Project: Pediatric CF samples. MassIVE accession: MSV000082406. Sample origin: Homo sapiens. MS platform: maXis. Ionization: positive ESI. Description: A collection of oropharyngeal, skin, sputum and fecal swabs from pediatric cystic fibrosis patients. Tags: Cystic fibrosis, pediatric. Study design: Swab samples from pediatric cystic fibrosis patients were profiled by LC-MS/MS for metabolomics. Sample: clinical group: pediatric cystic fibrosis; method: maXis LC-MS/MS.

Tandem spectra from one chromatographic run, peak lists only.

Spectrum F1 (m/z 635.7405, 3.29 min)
[
635.742 [57.4]
587.759 [13.7]
587.255 [64.4]
586.751 [100.0]
578.252 [9.3]
538.771 [7.2]
538.259 [47.7]
537.762 [68.6]
537.674 [6.2]
529.251 [6.2]
528.754 [7.6]
494.252 [6.1]
460.237 [10.1]
445.741 [15.7]
400.218 [13.6]
367.135 [6.6]
365.131 [17.2]
339.023 [7.6]
337.104 [24.1]
329.059 [7.9]
321.165 [7.9]
254.074 [8.0]
]

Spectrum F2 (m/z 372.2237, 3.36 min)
[
345.231 [8.0]
333.236 [10.4]
333.144 [9.7]
332.141 [100.0]
324.066 [8.2]
300.135 [7.7]
292.150 [13.3]
289.150 [14.2]
288.150 [70.2]
286.135 [10.8]
277.162 [10.9]
274.121 [14.1]
272.138 [11.0]
245.104 [50.4]
217.113 [7.0]
207.049 [9.2]
175.084 [14.6]
167.078 [7.4]
163.039 [7.3]
161.122 [8.6]
149.055 [29.6]
137.052 [7.1]
]

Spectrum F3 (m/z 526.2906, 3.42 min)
[
526.294 [100.0]
337.105 [22.5]
336.165 [18.6]
331.098 [12.6]
283.162 [13.1]
282.081 [12.4]
281.128 [13.2]
267.158 [22.0]
265.136 [25.4]
263.116 [12.4]
261.107 [13.4]
249.105 [22.8]
237.089 [14.0]
217.105 [14.0]
215.033 [13.1]
209.106 [14.3]
181.045 [43.1]
169.073 [13.1]
163.072 [20.2]
159.085 [12.1]
121.029 [12.4]
97.026 [12.5]
]

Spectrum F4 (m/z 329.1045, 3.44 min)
[
327.210 [6.5]
314.200 [4.6]
311.125 [3.8]
288.147 [35.8]
268.138 [6.7]
249.113 [6.3]
249.063 [6.0]
245.106 [40.4]
231.089 [6.5]
231.050 [10.3]
223.085 [4.4]
219.092 [3.9]
218.042 [3.9]
215.064 [3.9]
203.056 [4.8]
199.074 [4.8]
167.067 [11.7]
153.008 [6.5]
149.057 [100.0]
116.985 [8.0]
105.029 [26.1]
98.969 [4.1]
]

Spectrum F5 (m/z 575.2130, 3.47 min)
[
575.206 [66.0]
572.837 [6.7]
572.323 [13.8]
390.198 [6.7]
376.717 [7.0]
366.139 [29.1]
365.134 [100.0]
343.374 [7.1]
338.104 [15.0]
337.103 [81.0]
320.090 [7.3]
265.140 [14.8]
265.099 [9.8]
262.109 [12.9]
261.137 [6.9]
261.105 [38.7]
249.103 [7.0]
240.095 [8.9]
235.082 [8.6]
233.076 [9.3]
181.044 [18.2]
149.062 [6.9]
]

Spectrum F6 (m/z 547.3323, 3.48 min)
[
545.262 [3.2]
525.722 [3.0]
401.156 [4.7]
365.140 [4.6]
338.108 [21.1]
337.102 [100.0]
307.118 [4.5]
254.159 [5.3]
233.074 [13.3]
181.045 [4.6]
173.129 [4.3]
167.064 [3.7]
159.092 [3.8]
136.071 [4.6]
133.084 [6.3]
120.076 [3.2]
98.019 [3.1]
89.054 [3.8]
]

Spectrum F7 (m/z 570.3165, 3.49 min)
[
570.315 [42.6]
467.837 [3.5]
464.171 [3.9]
416.730 [4.4]
397.193 [3.5]
357.685 [3.3]
338.108 [4.1]
337.107 [9.1]
305.139 [4.0]
267.127 [3.4]
255.105 [3.5]
250.112 [16.3]
249.161 [3.4]
249.109 [100.0]
219.098 [12.5]
205.095 [5.2]
202.068 [4.9]
187.072 [7.5]
181.050 [12.2]
180.107 [3.7]
149.055 [3.4]
115.036 [3.9]
]

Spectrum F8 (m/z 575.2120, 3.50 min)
[
575.213 [100.0]
519.612 [5.7]
386.116 [6.2]
366.136 [12.7]
365.134 [97.3]
361.226 [5.6]
338.110 [21.9]
337.186 [6.8]
337.103 [75.9]
297.085 [5.3]
265.136 [17.9]
262.113 [7.2]
261.108 [14.2]
251.122 [5.5]
249.109 [7.9]
243.095 [7.2]
219.135 [5.3]
199.106 [6.8]
181.052 [14.8]
149.046 [5.9]
147.062 [5.3]
109.058 [5.3]
]

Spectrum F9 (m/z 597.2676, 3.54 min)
[
424.085 [9.7]
365.134 [10.2]
338.105 [22.0]
337.105 [80.8]
285.125 [8.7]
283.153 [21.5]
281.135 [13.0]
267.150 [9.2]
254.147 [13.4]
253.139 [55.9]
249.107 [18.8]
235.129 [69.7]
218.123 [14.8]
217.119 [100.0]
211.128 [14.7]
193.117 [14.6]
189.135 [9.3]
167.066 [9.4]
143.068 [13.6]
137.057 [10.0]
125.052 [8.9]
109.064 [10.6]
]

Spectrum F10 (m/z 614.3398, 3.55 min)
[
614.342 [100.0]
611.330 [5.0]
417.170 [5.5]
410.869 [5.1]
401.145 [5.9]
367.140 [5.0]
366.132 [5.8]
365.135 [11.0]
356.715 [5.1]
289.161 [5.5]
271.155 [8.1]
269.167 [5.3]
267.156 [6.2]
253.138 [13.2]
250.118 [6.5]
249.110 [36.6]
235.130 [9.6]
233.118 [5.3]
233.081 [6.9]
217.119 [15.2]
181.046 [8.1]
167.068 [4.9]
]

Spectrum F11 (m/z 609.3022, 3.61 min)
[
365.134 [16.2]
337.101 [6.4]
268.156 [10.5]
267.153 [100.0]
]

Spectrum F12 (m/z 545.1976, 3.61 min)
[
545.201 [43.2]
359.854 [5.8]
338.100 [6.6]
337.101 [100.0]
318.693 [5.3]
313.149 [5.6]
305.124 [5.4]
287.043 [5.6]
281.015 [6.3]
267.154 [16.4]
249.121 [6.8]
247.084 [5.3]
233.074 [15.1]
227.111 [5.2]
198.124 [5.2]
191.066 [5.3]
187.093 [5.2]
181.047 [7.5]
145.044 [5.6]
136.068 [5.2]
127.060 [5.5]
120.078 [22.8]
]

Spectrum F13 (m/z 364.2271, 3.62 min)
[
362.193 [29.7]
309.125 [13.4]
298.155 [12.7]
284.139 [43.7]
277.136 [14.2]
276.130 [34.0]
259.104 [91.5]
256.145 [100.0]
181.048 [31.8]
165.076 [12.2]
160.093 [15.8]
159.088 [26.3]
153.018 [12.2]
149.029 [13.8]
144.076 [24.5]
132.077 [15.0]
129.098 [40.1]
127.107 [12.5]
125.067 [18.8]
111.085 [12.6]
86.098 [17.2]
84.077 [13.9]
]

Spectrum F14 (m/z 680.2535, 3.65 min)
[
367.138 [3.1]
366.137 [20.4]
365.134 [100.0]
338.107 [8.1]
337.102 [56.8]
]

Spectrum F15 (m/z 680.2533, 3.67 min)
[
367.140 [3.0]
366.137 [20.5]
365.134 [100.0]
338.106 [6.1]
337.102 [52.2]
]

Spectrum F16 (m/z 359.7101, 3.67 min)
[
352.928 [3.8]
315.162 [5.1]
277.093 [5.7]
257.100 [3.5]
254.159 [6.9]
241.152 [5.1]
228.064 [4.2]
227.146 [4.2]
226.059 [3.6]
223.078 [3.6]
219.056 [4.0]
215.020 [4.8]
205.114 [3.5]
181.085 [3.9]
181.046 [21.7]
177.109 [8.8]
173.133 [3.8]
163.072 [100.0]
149.019 [10.6]
113.068 [3.7]
105.029 [32.1]
89.055 [4.6]
]

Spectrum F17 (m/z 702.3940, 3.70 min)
[
702.401 [100.0]
700.284 [15.5]
655.243 [14.8]
634.602 [13.8]
596.006 [15.7]
583.834 [12.7]
503.167 [12.6]
499.212 [13.6]
420.729 [13.2]
418.085 [14.6]
410.208 [13.4]
390.138 [24.4]
389.122 [18.9]
365.129 [27.3]
363.177 [14.3]
363.138 [23.6]
343.143 [15.1]
271.029 [14.1]
181.050 [14.5]
163.073 [37.3]
150.094 [13.0]
107.043 [21.0]
]

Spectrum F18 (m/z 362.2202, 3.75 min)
[
325.149 [3.1]
319.109 [3.8]
278.110 [4.8]
221.120 [3.9]
215.017 [4.3]
186.060 [3.1]
182.047 [4.3]
181.045 [4.4]
164.079 [8.9]
163.072 [100.0]
157.078 [3.1]
144.086 [3.1]
137.093 [3.5]
137.055 [16.6]
133.098 [3.7]
129.048 [3.2]
106.033 [8.8]
105.029 [53.5]
]

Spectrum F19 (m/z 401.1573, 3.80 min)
[
383.145 [14.4]
368.125 [17.9]
353.096 [40.5]
343.114 [16.0]
337.103 [19.0]
330.113 [19.0]
319.095 [15.2]
315.083 [100.0]
301.071 [15.6]
277.083 [23.0]
269.077 [23.5]
265.078 [17.8]
263.103 [14.4]
248.078 [18.4]
247.072 [31.2]
236.078 [14.5]
235.075 [19.0]
217.082 [51.3]
167.067 [29.4]
156.054 [17.8]
145.064 [14.1]
120.075 [17.0]
]

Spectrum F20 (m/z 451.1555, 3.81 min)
[
451.156 [100.0]
433.222 [6.5]
387.161 [5.3]
326.124 [5.1]
269.064 [8.1]
254.163 [5.1]
233.099 [5.7]
231.136 [5.0]
229.048 [5.5]
227.006 [5.2]
201.040 [6.5]
201.009 [8.0]
180.074 [13.5]
174.126 [5.4]
169.085 [5.1]
167.073 [6.5]
166.083 [6.1]
150.045 [5.0]
145.064 [5.0]
112.083 [5.4]
97.010 [5.2]
85.040 [6.6]
]

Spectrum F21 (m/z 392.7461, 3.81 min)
[
391.217 [35.8]
328.181 [33.4]
325.099 [30.2]
296.113 [47.2]
275.153 [44.0]
259.000 [29.6]
233.264 [33.4]
215.022 [44.9]
213.099 [30.5]
201.005 [29.0]
195.064 [41.4]
189.116 [35.2]
189.073 [31.1]
183.061 [30.8]
179.073 [36.1]
177.096 [30.8]
168.067 [29.9]
167.067 [100.0]
144.060 [36.6]
137.056 [57.8]
133.087 [38.7]
107.044 [45.8]
]

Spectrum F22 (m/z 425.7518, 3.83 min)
[
424.201 [26.3]
423.236 [32.3]
423.188 [32.2]
391.194 [26.5]
346.104 [19.7]
284.142 [25.6]
283.173 [57.6]
256.010 [20.1]
238.078 [19.7]
231.083 [23.1]
210.089 [20.1]
193.081 [27.0]
183.065 [24.0]
180.984 [37.1]
179.124 [19.5]
177.107 [100.0]
167.100 [28.2]
167.068 [85.1]
155.067 [31.6]
133.082 [94.9]
89.056 [47.1]
87.041 [19.4]
]

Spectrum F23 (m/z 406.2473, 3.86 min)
[
386.139 [6.0]
374.186 [6.9]
373.184 [45.0]
365.157 [6.2]
306.728 [6.6]
284.141 [20.5]
276.121 [7.4]
273.149 [13.3]
272.148 [100.0]
271.077 [5.8]
259.102 [12.0]
256.142 [28.3]
225.139 [10.2]
202.096 [5.8]
173.126 [49.8]
170.056 [6.1]
145.119 [5.8]
133.081 [27.6]
130.046 [5.5]
129.098 [22.6]
125.064 [7.6]
115.090 [9.2]
]

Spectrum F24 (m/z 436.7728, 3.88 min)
[
435.216 [21.2]
417.241 [13.6]
289.108 [10.8]
279.166 [14.8]
263.076 [19.9]
257.109 [13.6]
251.116 [14.6]
250.121 [24.1]
249.150 [11.9]
239.144 [19.3]
233.097 [14.1]
191.067 [14.2]
177.112 [14.2]
163.033 [12.2]
156.136 [11.5]
146.055 [18.0]
136.072 [23.7]
133.083 [100.0]
131.069 [11.3]
122.060 [12.4]
89.082 [12.7]
89.055 [24.3]
]

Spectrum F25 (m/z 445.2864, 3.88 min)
[
443.288 [13.8]
427.094 [12.5]
393.223 [15.5]
283.169 [21.5]
265.139 [13.6]
263.081 [21.3]
261.106 [89.8]
245.048 [11.8]
233.072 [28.7]
221.139 [16.8]
219.123 [16.6]
205.126 [14.1]
201.048 [17.7]
181.046 [12.5]
177.110 [40.6]
173.122 [11.1]
133.081 [100.0]
131.063 [17.9]
124.076 [11.7]
117.088 [11.0]
111.067 [10.7]
89.055 [17.2]
]

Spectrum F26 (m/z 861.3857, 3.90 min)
[
861.387 [100.0]
856.677 [2.3]
851.389 [1.1]
843.336 [1.5]
794.973 [1.4]
771.186 [1.1]
754.525 [1.2]
710.286 [1.2]
689.493 [1.4]
689.414 [1.3]
689.307 [1.2]
689.106 [2.7]
688.901 [1.1]
616.405 [1.1]
609.339 [1.2]
527.203 [1.3]
379.219 [1.2]
279.156 [1.2]
270.152 [1.2]
263.105 [1.1]
203.123 [1.2]
137.053 [1.1]
]

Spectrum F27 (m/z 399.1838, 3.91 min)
[
399.185 [9.8]
382.173 [6.9]
381.170 [11.6]
267.048 [5.5]
263.079 [6.8]
249.096 [8.3]
248.101 [23.6]
247.099 [55.8]
235.070 [8.0]
231.086 [24.6]
230.093 [13.0]
229.089 [100.0]
221.047 [7.3]
215.020 [5.3]
212.082 [7.3]
211.083 [31.9]
193.064 [9.2]
191.073 [20.1]
160.986 [6.2]
151.033 [6.2]
145.012 [4.8]
104.126 [5.1]
]

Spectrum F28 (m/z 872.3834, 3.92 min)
[
872.384 [100.0]
870.648 [3.4]
869.917 [2.5]
869.364 [1.9]
866.148 [1.6]
863.888 [1.8]
861.890 [3.7]
861.661 [2.0]
861.387 [2.7]
861.329 [1.6]
860.900 [2.2]
855.499 [1.8]
844.873 [1.6]
844.337 [1.7]
843.629 [2.0]
842.502 [2.0]
766.484 [1.6]
691.206 [2.1]
337.107 [1.8]
265.140 [2.0]
120.084 [1.8]
107.055 [1.8]
]

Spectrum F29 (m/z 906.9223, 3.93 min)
[
862.624 [13.4]
862.485 [7.5]
862.378 [18.0]
862.144 [38.7]
861.888 [64.1]
861.645 [85.4]
861.494 [7.6]
861.388 [97.4]
861.134 [100.0]
860.876 [34.1]
846.595 [5.9]
844.373 [7.7]
844.123 [11.0]
843.628 [20.2]
843.369 [7.3]
710.139 [6.0]
675.704 [6.1]
674.737 [5.6]
578.017 [5.6]
283.167 [6.0]
159.078 [6.7]
86.097 [5.9]
]

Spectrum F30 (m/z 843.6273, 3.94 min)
[
843.628 [100.0]
841.058 [0.8]
840.392 [0.8]
839.880 [1.8]
839.636 [0.7]
839.115 [1.0]
838.630 [1.0]
832.746 [0.7]
827.114 [0.9]
811.899 [0.8]
753.686 [0.9]
698.120 [1.4]
690.092 [0.8]
689.723 [1.3]
675.112 [0.8]
660.392 [0.8]
501.207 [3.4]
367.200 [0.8]
365.141 [1.1]
329.216 [0.8]
169.080 [1.1]
136.070 [1.3]
]

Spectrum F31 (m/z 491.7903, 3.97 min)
[
483.269 [12.5]
480.799 [10.6]
441.258 [10.2]
337.106 [13.3]
307.120 [10.1]
283.175 [32.9]
263.134 [11.3]
240.144 [11.4]
239.143 [10.2]
221.137 [53.8]
210.115 [16.3]
199.123 [16.1]
193.086 [14.4]
177.108 [100.0]
155.098 [18.4]
134.090 [14.6]
133.083 [92.1]
133.043 [10.6]
131.068 [15.5]
124.076 [21.4]
102.062 [18.4]
89.057 [65.9]
]

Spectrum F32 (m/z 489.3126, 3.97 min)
[
487.263 [22.6]
463.245 [10.1]
415.247 [12.2]
309.190 [10.6]
283.170 [29.6]
265.139 [12.0]
239.146 [11.4]
233.076 [12.0]
221.136 [28.4]
215.133 [9.4]
210.116 [10.2]
197.098 [9.4]
188.095 [9.4]
178.116 [11.7]
177.109 [67.3]
166.087 [19.1]
134.085 [30.9]
133.082 [100.0]
133.023 [9.4]
117.086 [18.3]
89.055 [16.5]
87.039 [9.8]
]

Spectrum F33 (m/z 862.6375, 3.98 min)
[
862.644 [6.6]
861.135 [100.0]
860.885 [57.8]
843.622 [3.2]
689.295 [3.3]
689.144 [3.1]
688.930 [3.4]
549.172 [4.0]
]

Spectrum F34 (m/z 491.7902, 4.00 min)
[
388.109 [100.0]
303.026 [38.9]
296.066 [10.6]
285.064 [70.7]
283.149 [13.8]
281.128 [12.4]
281.109 [10.8]
281.066 [35.2]
280.071 [23.1]
279.107 [12.3]
279.068 [90.1]
269.086 [11.5]
267.050 [30.2]
249.041 [22.0]
233.077 [33.6]
224.051 [17.2]
215.017 [21.3]
185.076 [10.3]
182.047 [11.4]
181.046 [86.2]
133.080 [34.6]
89.056 [14.3]
]

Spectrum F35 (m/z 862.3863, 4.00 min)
[
844.610 [10.3]
843.618 [30.7]
835.720 [10.6]
717.325 [9.2]
700.409 [9.5]
693.890 [11.3]
676.077 [13.3]
675.930 [11.9]
675.702 [24.3]
675.502 [20.7]
675.301 [19.9]
675.103 [61.8]
674.901 [26.5]
674.696 [11.3]
670.294 [9.5]
653.193 [10.8]
653.140 [9.7]
551.185 [11.1]
550.168 [12.4]
549.157 [100.0]
359.225 [9.6]
199.051 [9.2]
]

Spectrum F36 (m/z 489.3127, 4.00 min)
[
443.153 [7.8]
388.108 [24.8]
285.060 [11.1]
281.135 [7.8]
281.070 [19.3]
280.070 [28.4]
279.153 [6.5]
279.115 [9.7]
279.069 [100.0]
269.084 [12.3]
267.058 [4.2]
253.068 [5.9]
251.073 [6.7]
233.076 [17.6]
226.064 [4.5]
225.056 [9.1]
185.078 [10.3]
181.047 [49.3]
153.054 [4.1]
149.053 [7.7]
145.084 [5.9]
133.081 [5.6]
]

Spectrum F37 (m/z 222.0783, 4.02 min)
[
209.042 [4.3]
207.048 [13.5]
201.041 [15.1]
200.044 [22.1]
199.042 [100.0]
189.037 [7.4]
183.028 [5.0]
182.030 [5.2]
181.031 [26.2]
173.017 [7.5]
165.057 [7.3]
163.019 [8.7]
150.057 [3.7]
149.057 [9.5]
148.050 [3.9]
147.048 [4.1]
145.010 [6.6]
137.042 [4.0]
119.027 [3.6]
106.031 [8.5]
105.070 [4.5]
105.029 [60.2]
]

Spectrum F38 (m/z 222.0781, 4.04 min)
[
207.047 [12.1]
201.040 [16.6]
200.043 [26.1]
199.042 [100.0]
182.033 [6.5]
181.031 [17.0]
175.015 [3.1]
165.062 [3.9]
163.020 [9.0]
149.054 [8.0]
147.048 [8.6]
145.008 [3.7]
121.028 [7.0]
106.033 [5.1]
105.030 [41.5]
77.032 [5.0]
]

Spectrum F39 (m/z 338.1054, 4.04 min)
[
289.052 [6.2]
285.061 [15.5]
268.058 [6.9]
267.052 [7.0]
249.063 [5.6]
233.034 [10.8]
219.014 [8.5]
217.030 [8.2]
216.024 [26.5]
215.021 [100.0]
202.010 [6.5]
199.043 [6.3]
198.009 [6.4]
197.010 [46.5]
184.003 [6.0]
181.032 [12.6]
178.997 [18.8]
163.021 [12.5]
161.992 [8.0]
160.985 [9.3]
149.054 [11.8]
105.030 [42.9]
]

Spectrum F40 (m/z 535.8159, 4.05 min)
[
534.265 [17.9]
456.747 [12.7]
341.127 [13.2]
325.203 [36.2]
323.180 [23.3]
323.149 [25.6]
285.063 [12.6]
283.174 [19.3]
234.077 [14.6]
233.077 [31.6]
230.068 [16.1]
221.137 [17.7]
210.113 [13.0]
188.099 [22.0]
178.113 [25.1]
177.108 [66.9]
166.087 [15.2]
163.072 [16.9]
134.086 [30.4]
133.081 [100.0]
117.087 [16.2]
89.053 [47.1]
]

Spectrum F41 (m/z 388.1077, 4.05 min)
[
371.073 [20.0]
361.062 [9.1]
355.109 [10.4]
285.062 [75.3]
284.081 [12.4]
282.080 [100.0]
274.086 [9.6]
267.054 [38.1]
262.123 [9.4]
249.046 [10.0]
233.077 [19.8]
225.063 [11.2]
215.021 [30.2]
210.068 [9.9]
197.014 [11.7]
181.045 [51.3]
158.075 [9.6]
150.059 [9.6]
149.055 [50.6]
149.021 [12.8]
137.053 [9.0]
105.029 [42.3]
]

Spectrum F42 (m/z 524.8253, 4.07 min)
[
523.269 [10.0]
501.595 [10.8]
453.740 [8.8]
422.707 [8.1]
350.093 [8.8]
325.091 [16.0]
313.058 [14.0]
293.134 [8.1]
288.101 [8.5]
245.066 [8.3]
233.074 [14.3]
199.124 [8.9]
199.051 [18.6]
185.078 [15.7]
181.047 [100.0]
177.109 [20.5]
153.049 [8.5]
149.057 [14.7]
146.091 [9.3]
136.074 [9.3]
133.083 [27.1]
95.043 [10.5]
]

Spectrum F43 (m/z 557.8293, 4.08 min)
[
515.169 [8.9]
365.018 [31.2]
351.183 [13.0]
347.178 [14.9]
347.010 [9.2]
337.099 [25.3]
283.170 [36.4]
239.151 [10.2]
233.076 [12.6]
221.138 [16.1]
188.101 [10.4]
184.068 [15.6]
181.047 [8.2]
177.109 [100.0]
166.086 [31.0]
144.070 [17.7]
133.083 [73.0]
132.068 [8.2]
124.079 [16.2]
107.082 [11.8]
89.055 [40.0]
87.035 [11.1]
]

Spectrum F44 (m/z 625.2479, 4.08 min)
[
343.097 [6.8]
266.146 [4.1]
265.142 [15.9]
247.129 [4.0]
199.057 [5.7]
182.050 [10.2]
181.047 [100.0]
]

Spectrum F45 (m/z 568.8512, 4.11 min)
[
567.305 [28.8]
531.655 [12.2]
517.173 [12.5]
508.206 [13.3]
471.175 [14.5]
452.962 [13.9]
338.103 [11.9]
337.104 [44.8]
283.169 [40.2]
265.162 [39.2]
239.147 [16.5]
210.107 [12.8]
201.124 [14.7]
181.046 [32.8]
177.110 [64.0]
133.084 [100.0]
131.065 [18.2]
128.072 [11.4]
113.059 [11.8]
90.084 [11.3]
89.055 [26.0]
80.048 [11.5]
]

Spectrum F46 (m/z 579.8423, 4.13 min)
[
571.326 [12.1]
494.500 [7.5]
449.150 [7.5]
367.137 [21.1]
366.139 [12.6]
365.135 [30.9]
338.103 [41.7]
337.157 [11.2]
337.103 [100.0]
274.166 [10.5]
267.153 [16.0]
265.144 [21.0]
263.086 [28.9]
221.134 [12.9]
188.101 [11.5]
177.108 [34.2]
166.081 [7.7]
149.054 [10.7]
148.075 [7.5]
144.073 [13.5]
134.086 [9.3]
133.082 [66.1]
]

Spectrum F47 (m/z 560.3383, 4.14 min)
[
533.131 [8.6]
515.145 [10.0]
429.054 [8.4]
366.171 [8.5]
365.123 [12.2]
353.083 [9.2]
352.214 [12.0]
352.181 [9.0]
351.171 [9.5]
349.190 [8.5]
349.162 [8.0]
338.111 [21.2]
337.101 [100.0]
335.180 [8.2]
266.880 [8.5]
250.103 [9.4]
233.074 [8.3]
229.175 [10.6]
199.118 [10.0]
189.090 [8.6]
151.032 [8.2]
132.088 [9.9]
]

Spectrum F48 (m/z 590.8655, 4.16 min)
[
589.313 [6.7]
588.326 [5.6]
585.053 [4.5]
518.521 [3.9]
456.147 [4.8]
366.136 [6.9]
365.136 [37.7]
338.110 [7.1]
337.102 [26.5]
283.076 [4.1]
279.150 [9.9]
278.102 [17.2]
277.133 [25.8]
277.102 [100.0]
249.142 [9.0]
233.075 [4.3]
199.056 [3.9]
177.105 [5.2]
137.050 [4.1]
133.081 [19.4]
89.073 [4.3]
86.091 [6.8]
]

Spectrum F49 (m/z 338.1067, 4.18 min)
[
293.168 [74.7]
292.171 [74.0]
283.129 [70.6]
268.077 [100.0]
245.067 [90.7]
242.007 [58.7]
230.125 [54.6]
221.109 [52.6]
219.138 [50.0]
218.099 [61.3]
215.019 [87.3]
211.058 [49.4]
205.086 [59.3]
199.048 [80.7]
191.058 [50.0]
183.116 [56.0]
179.067 [60.0]
163.015 [54.0]
159.087 [48.7]
151.031 [72.0]
137.057 [74.7]
135.073 [56.7]
]

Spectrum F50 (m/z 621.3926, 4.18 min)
[
612.881 [9.8]
481.257 [7.4]
365.132 [26.1]
353.212 [13.0]
337.100 [18.3]
327.203 [8.2]
309.185 [10.2]
307.099 [11.0]
305.138 [14.2]
283.180 [12.7]
278.105 [7.8]
277.102 [100.0]
221.139 [16.3]
181.046 [7.8]
177.108 [15.7]
175.106 [10.0]
166.086 [11.5]
155.092 [8.6]
144.073 [9.5]
133.083 [48.0]
102.065 [7.9]
89.051 [9.5]
]

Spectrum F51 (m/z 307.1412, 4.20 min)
[
227.077 [5.2]
210.070 [3.1]
209.066 [100.0]
202.012 [3.1]
191.055 [21.0]
173.045 [14.2]
155.030 [3.8]
]

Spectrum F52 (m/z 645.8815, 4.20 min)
[
637.359 [12.7]
353.219 [12.0]
337.100 [29.5]
335.182 [13.8]
333.166 [17.8]
316.129 [10.1]
315.123 [19.0]
309.195 [8.5]
284.175 [8.4]
283.172 [13.4]
265.166 [10.1]
221.135 [16.4]
210.112 [15.1]
199.124 [15.8]
177.112 [41.1]
166.088 [10.4]
149.091 [8.7]
149.056 [60.3]
133.081 [100.0]
123.079 [11.0]
89.055 [22.6]
87.039 [14.4]
]

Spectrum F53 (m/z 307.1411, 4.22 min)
[
231.096 [4.4]
227.083 [5.4]
210.070 [7.5]
209.067 [100.0]
191.057 [39.5]
173.045 [15.4]
167.062 [4.1]
155.036 [13.7]
151.024 [3.2]
149.059 [4.4]
117.066 [3.4]
105.020 [3.4]
]

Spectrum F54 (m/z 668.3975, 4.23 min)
[
665.409 [13.4]
554.063 [12.9]
524.003 [13.5]
490.297 [15.6]
365.137 [22.1]
353.076 [13.7]
352.180 [17.5]
351.214 [33.0]
337.099 [28.5]
327.199 [18.0]
325.199 [21.2]
325.159 [14.9]
309.199 [16.9]
283.176 [17.3]
281.165 [19.0]
221.135 [29.7]
177.109 [44.1]
175.099 [14.8]
134.086 [19.4]
133.083 [100.0]
117.086 [14.5]
89.055 [31.8]
]

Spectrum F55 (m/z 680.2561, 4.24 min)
[
366.135 [23.1]
365.134 [100.0]
338.107 [7.7]
337.102 [55.8]
]

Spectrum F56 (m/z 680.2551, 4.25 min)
[
366.135 [17.7]
365.134 [100.0]
338.103 [9.8]
337.103 [42.2]
]

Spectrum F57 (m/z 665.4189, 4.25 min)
[
561.676 [15.0]
503.275 [10.7]
366.132 [11.3]
365.133 [24.9]
353.186 [19.7]
353.077 [18.4]
352.207 [17.2]
351.215 [23.4]
351.175 [24.5]
349.198 [100.0]
338.108 [13.7]
337.100 [44.3]
323.144 [17.3]
295.171 [10.6]
259.153 [10.7]
231.131 [10.8]
209.106 [10.4]
195.120 [16.9]
195.102 [11.8]
177.107 [24.4]
166.086 [15.0]
133.083 [15.6]
]

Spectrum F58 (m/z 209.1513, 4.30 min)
[
199.048 [6.5]
191.052 [6.7]
190.951 [9.1]
175.037 [8.6]
163.020 [5.5]
153.010 [10.3]
151.036 [7.2]
149.054 [9.5]
146.007 [8.9]
139.058 [9.3]
137.096 [8.1]
134.031 [10.6]
133.100 [7.2]
130.959 [9.1]
121.102 [7.7]
105.067 [15.7]
105.029 [100.0]
81.065 [12.5]
77.035 [22.5]
]

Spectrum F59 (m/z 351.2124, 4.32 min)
[
351.212 [100.0]
349.192 [12.6]
349.156 [3.4]
334.186 [3.5]
333.205 [12.1]
251.069 [3.6]
249.143 [3.3]
229.070 [3.6]
223.130 [4.0]
220.102 [3.4]
215.017 [8.4]
208.942 [3.7]
196.124 [4.1]
160.094 [4.3]
155.088 [3.3]
153.075 [3.8]
153.000 [3.7]
145.094 [3.8]
142.073 [3.5]
135.041 [3.3]
105.067 [4.4]
105.024 [3.9]
]

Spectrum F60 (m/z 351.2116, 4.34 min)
[
351.213 [100.0]
349.191 [5.3]
333.203 [11.3]
233.031 [2.2]
231.160 [2.7]
227.219 [2.7]
215.019 [3.4]
207.130 [3.8]
207.064 [2.1]
202.103 [2.2]
191.059 [2.4]
185.086 [4.1]
184.105 [2.5]
173.056 [2.4]
171.101 [2.1]
169.016 [2.2]
160.987 [2.6]
138.999 [2.6]
121.087 [3.1]
121.057 [2.2]
109.098 [2.5]
109.062 [2.6]
]

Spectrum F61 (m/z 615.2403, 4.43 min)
[
615.239 [100.0]
509.506 [1.8]
447.248 [1.8]
404.149 [1.7]
357.086 [1.6]
355.119 [1.6]
335.091 [4.8]
316.107 [1.8]
304.123 [1.9]
303.117 [1.7]
298.971 [1.9]
281.153 [4.1]
266.150 [1.6]
252.138 [1.8]
230.141 [2.0]
229.154 [1.9]
167.067 [4.2]
128.974 [1.7]
125.054 [2.2]
123.074 [2.1]
115.049 [1.7]
81.026 [1.7]
]

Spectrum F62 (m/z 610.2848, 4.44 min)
[
378.170 [8.9]
365.171 [7.0]
347.167 [22.8]
338.108 [15.7]
337.103 [19.2]
323.155 [8.0]
306.157 [7.2]
305.152 [20.8]
295.149 [14.4]
287.149 [7.7]
283.160 [13.2]
282.154 [19.2]
281.151 [100.0]
267.153 [16.1]
263.103 [7.0]
235.077 [12.6]
225.089 [10.9]
211.070 [23.6]
181.049 [10.1]
133.046 [20.8]
115.049 [8.5]
107.045 [12.9]
]

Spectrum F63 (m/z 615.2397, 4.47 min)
[
615.238 [100.0]
602.655 [10.9]
563.735 [9.3]
546.689 [9.6]
498.903 [9.6]
420.113 [11.3]
407.184 [10.4]
335.183 [15.6]
301.130 [11.9]
298.093 [9.1]
281.144 [9.2]
261.147 [8.5]
199.137 [9.3]
181.126 [8.3]
172.070 [9.1]
169.095 [10.4]
165.127 [8.3]
133.082 [18.7]
127.109 [8.4]
121.066 [8.5]
109.053 [9.0]
81.024 [10.2]
]
